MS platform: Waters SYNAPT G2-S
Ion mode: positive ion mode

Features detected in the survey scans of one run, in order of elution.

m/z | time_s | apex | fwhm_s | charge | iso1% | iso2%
183.105 | 330 | 3.3e2 | 6 | - | - | -
262.845 | 330 | 1.8e2 | 5 | - | - | -
250.886 | 330 | 1.5e2 | 5 | - | - | -
303.871 | 330 | 8.9e1 | 2 | - | - | -
182.181 | 331 | 1.1e2 | 5 | - | - | -
247.883 | 331 | 2.3e2 | 6 | - | - | -
179.982 | 331 | 2.1e2 | 8 | - | - | -
140.062 | 331 | 1.9e2 | 8 | - | - | -
136.107 | 331 | 1.5e2 | 3 | - | - | -
88.001 | 331 | 6.6e1 | 6 | - | - | -
94.961 | 331 | 2.8e2 | 4 | - | - | -
197.121 | 331 | 1.2e2 | 5 | - | - | -
144.975 | 331 | 1.2e2 | 6 | - | - | -
179.057 | 331 | 9.1e1 | 2 | - | - | -
218.918 | 332 | 5.2e2 | 3 | - | - | -
161.089 | 332 | 1.8e2 | 2 | - | - | -
392.800 | 332 | 1.4e2 | 3 | - | - | -
309.920 | 332 | 1.8e2 | 3 | - | - | -
247.879 | 332 | 1.5e2 | 5 | - | - | -
199.083 | 332 | 1.0e2 | 3 | - | - | -
169.898 | 333 | 1.8e2 | 3 | - | - | -
260.924 | 333 | 1.0e2 | 3 | - | - | -
136.926 | 333 | 2.4e2 | 2 | - | - | -
215.080 | 333 | 1.2e2 | 3 | - | - | -
111.965 | 334 | 1.8e2 | 4 | - | - | -
280.853 | 334 | 1.0e2 | 3 | - | - | -
181.916 | 334 | 9.9e1 | 6 | - | - | -
86.093 | 334 | 9.6e1 | 3 | - | - | -
102.008 | 334 | 4.9e2 | 5 | - | - | -
193.908 | 334 | 1.8e2 | 6 | - | - | -
138.984 | 334 | 1.5e2 | 16 | - | - | -
149.901 | 334 | 1.0e2 | 3 | - | - | -
184.877 | 335 | 2.7e2 | 7 | - | - | -
279.849 | 335 | 2.4e2 | 4 | - | - | -
275.877 | 335 | 1.9e2 | 8 | - | - | -
269.899 | 335 | 1.3e2 | 2 | - | - | -
121.966 | 335 | 9.9e1 | 3 | - | - | -
138.957 | 335 | 1.8e2 | 2 | - | - | -
275.872 | 335 | 1.2e2 | 1 | - | - | -
201.879 | 335 | 3.3e2 | 2 | - | - | -
173.070 | 335 | 3.2e2 | 3 | - | - | -
131.924 | 335 | 2.0e2 | 4 | - | - | -
246.851 | 335 | 1.6e2 | 12 | - | - | -
152.050 | 335 | 1.3e2 | 2 | - | - | -
219.887 | 335 | 1.1e2 | 3 | - | - | -
186.948 | 335 | 1.6e2 | 13 | - | - | -
250.890 | 335 | 1.4e2 | 2 | - | - | -
605.258 | 335 | 1.2e2 | 3 | - | - | -
223.898 | 336 | 3.2e2 | 2 | - | - | -
177.120 | 336 | 1.1e2 | 6 | - | - | -
151.915 | 336 | 2.8e2 | 3 | - | - | -
225.099 | 336 | 2.3e2 | 23 | - | - | -
128.965 | 336 | 1.7e2 | 5 | - | - | -
156.038 | 336 | 1.2e2 | 3 | - | - | -
217.849 | 336 | 2.2e2 | 4 | - | - | -
161.089 | 336 | 1.2e2 | 4 | - | - | -
357.828 | 336 | 9.5e1 | 6 | - | - | -
185.917 | 337 | 1.5e2 | 5 | - | - | -
328.862 | 337 | 1.0e2 | 4 | - | - | -
89.056 | 337 | 1.5e2 | 3 | - | - | -
214.907 | 338 | 3.8e2 | 10 | - | - | -
114.086 | 338 | 2.6e2 | 7 | - | - | -
99.965 | 338 | 2.4e2 | 9 | - | - | -
166.951 | 338 | 2.4e2 | 3 | - | - | -
213.878 | 338 | 2.1e2 | 8 | - | - | -
187.915 | 338 | 1.6e2 | 5 | - | - | -
229.130 | 338 | 1.3e2 | 5 | - | - | -
209.931 | 338 | 1.3e2 | 5 | - | - | -
201.100 | 338 | 1.1e2 | 6 | - | - | -
169.898 | 338 | 9.4e1 | 2 | - | - | -
95.970 | 338 | 1.7e2 | 3 | - | - | -
213.099 | 338 | 1.6e2 | 5 | - | - | -
139.958 | 338 | 1.5e2 | 7 | - | - | -
319.938 | 338 | 1.1e2 | 6 | - | - | -
307.846 | 339 | 1.9e2 | 7 | - | - | -
100.928 | 339 | 1.3e2 | 15 | - | - | -
168.947 | 339 | 1.1e2 | 8 | - | - | -
428.016 | 339 | 1.9e2 | 6 | - | - | -
207.976 | 339 | 1.6e2 | 3 | - | - | -
105.030 | 339 | 1.3e2 | 5 | - | - | -
225.103 | 339 | 1.1e2 | 6 | - | - | -
187.088 | 339 | 1.0e2 | 4 | - | - | -
197.119 | 339 | 9.0e1 | 5 | - | - | -
144.074 | 340 | 3.6e2 | 4 | - | - | -
261.119 | 340 | 3.0e2 | 5 | - | - | -
130.002 | 340 | 2.0e2 | 6 | - | - | -
188.930 | 340 | 1.8e2 | 9 | - | - | -
262.847 | 340 | 1.8e2 | 7 | - | - | -
152.049 | 340 | 1.2e2 | 5 | - | - | -
201.855 | 340 | 8.9e1 | 5 | - | - | -
231.111 | 342 | 4.3e2 | 6 | - | - | -
182.954 | 342 | 3.8e2 | 11 | - | - | -
261.115 | 342 | 2.6e2 | 5 | - | - | -
196.905 | 342 | 2.3e2 | 6 | - | - | -
283.160 | 342 | 1.7e2 | 6 | - | - | -
233.068 | 342 | 1.4e2 | 8 | - | - | -
229.094 | 342 | 1.3e2 | 6 | - | - | -
234.851 | 342 | 1.2e2 | 3 | - | - | -
140.957 | 342 | 1.5e2 | 8 | - | - | -
128.965 | 342 | 1.4e2 | 3 | - | - | -
209.972 | 342 | 1.2e2 | 5 | - | - | -
258.873 | 343 | 2.2e2 | 13 | - | - | -
103.951 | 343 | 1.9e2 | 8 | - | - | -
191.923 | 343 | 1.7e2 | 11 | - | - | -
130.061 | 343 | 1.4e2 | 2 | - | - | -
188.062 | 343 | 9.4e1 | 6 | - | - | -
283.163 | 343 | 4.0e2 | 5 | - | - | -
136.056 | 343 | 3.0e2 | 9 | - | - | -
201.103 | 343 | 2.1e2 | 1 | - | - | -
131.964 | 343 | 1.9e2 | 8 | - | - | -
131.924 | 343 | 1.8e2 | 7 | - | - | -
156.035 | 344 | 3.1e2 | 10 | - | - | -
247.881 | 344 | 3.0e2 | 1 | - | - | -
215.079 | 344 | 1.8e2 | 10 | - | - | -
409.005 | 344 | 1.6e2 | 3 | - | - | -
138.957 | 344 | 1.9e2 | 5 | - | - | -
145.029 | 344 | 1.6e2 | 4 | - | - | -
133.081 | 344 | 1.5e2 | 7 | - | - | -
279.852 | 344 | 2.7e2 | 3 | - | - | -
177.120 | 344 | 2.0e2 | 1 | - | - | -
117.955 | 344 | 1.5e2 | 4 | - | - | -
169.899 | 344 | 1.5e2 | 6 | - | - | -
159.093 | 344 | 1.3e2 | 3 | - | - | -
135.940 | 344 | 8.3e1 | 2 | - | - | -
241.871 | 345 | 3.1e2 | 2 | - | - | -
410.999 | 345 | 2.1e2 | 2 | - | - | -
413.248 | 345 | 1.9e2 | 2 | - | - | -
199.086 | 345 | 1.2e2 | 2 | - | - | -
191.932 | 345 | 4.4e2 | 14 | - | - | -
141.977 | 345 | 3.5e2 | 11 | - | - | -
144.075 | 345 | 2.8e2 | 4 | - | - | -
181.978 | 345 | 2.3e2 | 3 | - | - | -
114.959 | 345 | 2.0e2 | 2 | - | - | -
166.952 | 345 | 1.4e2 | 4 | - | - | -
207.976 | 345 | 1.2e2 | 2 | - | - | -
321.116 | 345 | 1.2e2 | 7 | - | - | -
217.849 | 345 | 1.8e2 | 4 | - | - | -
236.927 | 346 | 4.7e2 | 4 | - | - | -
301.060 | 346 | 2.5e2 | 3 | - | - | -
290.845 | 346 | 2.1e2 | 4 | - | - | -
152.051 | 346 | 1.5e2 | 7 | - | - | -
168.948 | 346 | 1.3e2 | 14 | - | - | -
239.139 | 346 | 9.6e1 | 3 | - | - | -
275.880 | 346 | 1.8e2 | 3 | - | - | -
135.987 | 346 | 1.4e2 | 10 | - | - | -
219.888 | 346 | 1.7e2 | 10 | - | - | -
396.525 | 346 | 1.5e2 | 3 | - | - | -
179.056 | 346 | 1.5e2 | 2 | - | - | -
95.969 | 346 | 1.2e2 | 5 | - | - | -
295.823 | 346 | 1.2e2 | 11 | - | - | -
191.135 | 346 | 1.0e2 | 3 | - | - | -
170.087 | 346 | 9.3e1 | 4 | - | - | -
102.009 | 347 | 3.8e2 | 5 | - | - | -
130.154 | 347 | 2.5e2 | 6 | - | - | -
184.876 | 347 | 3.4e2 | 3 | - | - | -
114.966 | 347 | 3.3e2 | 9 | - | - | -
246.851 | 347 | 2.0e2 | 7 | - | - | -
149.017 | 348 | 2.9e2 | 4 | - | - | -
215.114 | 348 | 1.4e2 | 3 | - | - | -
262.848 | 348 | 1.3e2 | 3 | - | - | -
225.102 | 348 | 2.5e2 | 4 | - | - | -
137.958 | 348 | 2.2e2 | 6 | - | - | -
150.907 | 348 | 1.5e2 | 6 | - | - | -
201.098 | 348 | 1.2e2 | 4 | - | - | -
136.916 | 348 | 1.2e2 | 6 | - | - | -
138.966 | 348 | 1.2e2 | 4 | - | - | -
140.064 | 348 | 9.3e1 | 4 | - | - | -
283.162 | 349 | 2.7e2 | 4 | - | - | -
140.954 | 349 | 2.1e2 | 5 | - | - | -
97.958 | 349 | 2.0e2 | 3 | - | - | -
307.844 | 349 | 1.6e2 | 7 | - | - | -
136.925 | 349 | 3.9e2 | 13 | - | - | -
229.094 | 349 | 2.6e2 | 4 | - | - | -
151.916 | 349 | 2.2e2 | 7 | - | - | -
301.061 | 349 | 1.8e2 | 2 | - | - | -
113.936 | 349 | 9.2e1 | 6 | - | - | -
104.006 | 350 | 2.6e2 | 3 | - | - | -
279.851 | 350 | 2.1e2 | 17 | - | - | -
183.105 | 351 | 2.9e2 | 9 | - | - | -
142.954 | 351 | 1.8e2 | 6 | - | - | -
209.971 | 351 | 1.7e2 | 11 | - | - | -
128.966 | 351 | 1.4e2 | 5 | - | - | -
429.221 | 351 | 1.6e2 | 5 | - | - | -
179.984 | 351 | 1.4e2 | 7 | - | - | -
184.916 | 351 | 1.0e2 | 5 | - | - | -
179.057 | 351 | 9.0e1 | 5 | - | - | -
218.858 | 351 | 7.9e1 | 6 | - | - | -
305.144 | 352 | 5.0e2 | 15 | - | - | -
231.111 | 352 | 4.7e2 | 4 | - | - | -
193.921 | 352 | 3.9e2 | 4 | - | - | -
149.900 | 352 | 2.7e2 | 4 | - | - | -
413.246 | 352 | 2.5e2 | 5 | - | - | -
261.118 | 352 | 2.1e2 | 13 | - | - | -
139.958 | 352 | 1.6e2 | 8 | - | - | -
616.621 | 352 | 1.5e2 | 5 | - | - | -
393.988 | 352 | 1.2e2 | 8 | - | - | -
183.954 | 352 | 8.9e1 | 8 | - | - | -
137.958 | 353 | 2.6e2 | 10 | - | - | -
114.959 | 353 | 1.5e2 | 10 | - | - | -
156.883 | 353 | 1.2e2 | 8 | - | - | -
